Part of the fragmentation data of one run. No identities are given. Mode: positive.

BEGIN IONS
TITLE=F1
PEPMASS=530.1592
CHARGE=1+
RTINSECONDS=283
483.9765 4
368.2133 5
368.1068 4
282.0754 5
251.0480 100
233.0383 11
230.9240 3
217.0420 4
174.0549 15
END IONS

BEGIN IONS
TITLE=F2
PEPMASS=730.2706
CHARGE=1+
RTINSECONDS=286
730.2658 100
504.1826 42
490.1679 55
489.2197 5
352.1238 7
345.2079 6
340.1259 6
339.1236 10
307.0938 5
276.8286 5
167.0701 6
153.0550 8
END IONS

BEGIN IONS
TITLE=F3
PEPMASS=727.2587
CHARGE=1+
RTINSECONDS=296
457.0043 8
403.2790 8
351.1229 40
339.1224 100
337.1826 10
337.1476 15
337.1111 11
323.1281 15
319.0955 10
309.1122 8
307.0962 28
277.9388 7
229.0870 8
189.0543 14
175.0750 8
161.0598 8
153.0541 47
151.0388 15
END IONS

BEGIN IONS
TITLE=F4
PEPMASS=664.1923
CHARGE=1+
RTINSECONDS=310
664.1915 56
620.2015 94
578.1849 4
560.1765 3
503.9135 3
432.8904 3
419.8753 3
416.1384 100
337.2075 3
337.1142 5
337.0785 7
280.0497 3
151.1938 3
END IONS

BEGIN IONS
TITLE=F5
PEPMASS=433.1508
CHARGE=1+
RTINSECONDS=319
433.1500 100
394.2604 4
348.0356 5
337.2226 9
337.1838 13
271.0968 99
225.0921 5
76.8811 3
50.9211 4
END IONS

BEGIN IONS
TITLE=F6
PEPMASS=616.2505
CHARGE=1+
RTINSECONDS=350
418.7081 3
320.1130 14
308.1119 69
262.1063 39
244.0986 9
145.0714 3
130.0650 100
84.0631 3
61.9665 2
END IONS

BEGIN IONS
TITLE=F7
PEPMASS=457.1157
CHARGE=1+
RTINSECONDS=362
337.2833 9
337.2468 9
320.9877 5
278.9794 17
260.9688 76
251.0737 5
242.9588 19
234.9900 8
230.9585 8
225.2172 4
218.9583 18
216.9798 12
207.1687 4
200.9474 47
192.9794 6
186.9685 6
174.9684 100
154.8148 4
137.9676 4
132.9584 6
81.0705 6
END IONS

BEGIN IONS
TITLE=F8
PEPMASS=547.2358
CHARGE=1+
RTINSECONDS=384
547.2343 73
503.2443 100
461.2329 21
399.1632 5
340.9910 4
END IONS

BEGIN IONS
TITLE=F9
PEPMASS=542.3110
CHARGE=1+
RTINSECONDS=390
542.3104 100
337.3730 7
337.3091 15
337.2707 11
144.1014 29
118.1331 5
52.0329 4
END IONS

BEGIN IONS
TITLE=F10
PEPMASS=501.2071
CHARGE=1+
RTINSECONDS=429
501.2065 100
490.1141 6
427.4713 7
418.9976 7
384.1491 16
360.1508 9
358.1322 11
337.1711 13
337.1326 14
272.7032 6
231.1656 7
167.9035 6
142.0651 13
107.0810 5
94.0415 6
75.0007 5
END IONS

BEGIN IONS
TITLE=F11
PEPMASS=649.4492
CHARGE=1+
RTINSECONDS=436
632.5482 6
369.2248 5
299.1847 5
283.1495 5
269.1702 9
253.1398 60
251.1231 4
241.8267 5
223.1296 100
207.0986 49
193.1189 34
177.0881 89
131.1064 6
60.9148 4
59.0498 5
END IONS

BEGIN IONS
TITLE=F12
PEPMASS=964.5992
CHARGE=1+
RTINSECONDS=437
964.5997 51
859.4689 6
790.6880 6
745.7813 10
525.2891 5
464.0403 6
341.1347 5
337.2507 7
337.2143 13
178.0397 6
144.1017 100
END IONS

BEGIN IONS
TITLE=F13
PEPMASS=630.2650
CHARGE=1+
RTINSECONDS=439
630.2648 38
612.5343 7
501.2065 100
492.0504 7
384.1504 16
358.3938 7
358.1322 7
337.2464 14
337.2115 13
321.2071 6
142.0645 6
60.0131 5
END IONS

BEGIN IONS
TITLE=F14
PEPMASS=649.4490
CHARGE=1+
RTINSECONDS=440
582.0703 3
369.2237 6
299.1827 8
283.1524 3
269.1712 6
253.1405 58
244.9153 4
223.1298 97
207.0984 55
193.1190 33
177.0880 100
172.0845 3
131.1063 5
68.0651 2
67.9692 2
59.0499 5
51.9872 2
END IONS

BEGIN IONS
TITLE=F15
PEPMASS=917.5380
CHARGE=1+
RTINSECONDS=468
899.5295 22
889.5430 5
885.5399 3
813.5342 3
745.4836 3
639.2425 100
621.2324 34
620.2299 6
611.2493 12
607.2543 3
595.2553 19
593.2375 7
579.2178 24
565.2449 6
561.2128 11
552.2342 47
551.2268 32
535.2348 15
517.2220 27
507.2325 3
408.3789 2
371.7335 2
182.2264 2
END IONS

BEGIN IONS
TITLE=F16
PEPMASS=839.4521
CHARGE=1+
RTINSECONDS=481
839.4525 100
677.4014 2
613.4789 7
547.2506 14
533.2712 27
353.2652 1
329.1730 9
315.1928 2
243.0827 1
219.1741 3
109.1017 1
75.0163 1
67.0548 1
END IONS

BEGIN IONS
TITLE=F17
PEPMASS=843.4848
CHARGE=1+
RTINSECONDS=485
843.4838 100
732.2834 2
681.4427 2
617.5077 2
565.2435 4
564.2278 2
551.2808 16
533.2726 14
456.9457 2
323.0485 2
101.1274 2
END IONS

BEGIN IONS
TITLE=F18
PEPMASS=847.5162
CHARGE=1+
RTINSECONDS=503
847.5156 100
569.2903 16
548.0319 3
519.2918 23
351.2139 7
347.7944 2
240.9449 3
85.0286 3
END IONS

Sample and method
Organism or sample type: Capparis spinosa
Acquired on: Orbitrap Fusion
Setting: botanical garden, adult live plants
Material: stem
Study: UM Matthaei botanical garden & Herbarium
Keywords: Plant peptides
